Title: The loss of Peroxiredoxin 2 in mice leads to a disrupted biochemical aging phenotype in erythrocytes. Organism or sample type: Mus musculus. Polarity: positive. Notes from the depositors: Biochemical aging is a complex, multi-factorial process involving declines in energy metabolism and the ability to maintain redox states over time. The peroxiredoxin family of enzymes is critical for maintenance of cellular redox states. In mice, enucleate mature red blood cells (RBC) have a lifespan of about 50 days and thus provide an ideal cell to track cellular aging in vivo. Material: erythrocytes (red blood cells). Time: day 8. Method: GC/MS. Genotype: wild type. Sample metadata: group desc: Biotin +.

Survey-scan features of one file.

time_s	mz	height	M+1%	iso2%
724	209.2	8.1e4	-	-
724	56.2	6.3e4	-	-
724	165.2	6.2e4	-	-
724	123.1	6.1e4	-	-
724	71.2	5.8e4	-	-
724	211.1	6.3e4	-	-
725	74.3	1.4e5	-	-
726	206.2	8.0e4	-	-
726	146.3	6.9e4	-	-
726	300.3	6.5e4	-	-
726	149.2	6.9e4	-	-
727	93.0	7.3e4	-	-
728	193.2	6.0e4	-	-
728	217.1	1.2e5	-	-
728	204.2	7.2e4	-	-
729	282.3	5.9e4	-	-
729	133.1	1.6e5	-	-
729	315.2	1.2e5	-	-
729	215.0	1.2e5	-	-
729	313.4	6.8e4	-	-
729	92.8	6.8e4	-	-
729	257.2	6.6e4	-	-
729	185.4	6.1e4	-	-
729	131.1	2.7e5	-	-
729	116.2	2.6e5	-	-
729	69.1	2.1e5	-	-
729	57.2	2.0e5	-	-
729	72.1	1.6e5	-	-
729	71.2	1.4e5	-	-
729	95.1	1.2e5	-	-
729	146.0	1.1e5	-	-
729	81.0	1.1e5	-	-
729	83.0	1.0e5	-	-
729	67.1	9.2e4	-	-
729	143.2	7.7e4	-	-
729	201.3	7.6e4	-	-
729	297.4	7.0e4	-	-
729	98.1	7.0e4	-	-
729	128.1	6.9e4	-	-
729	115.2	6.2e4	-	-
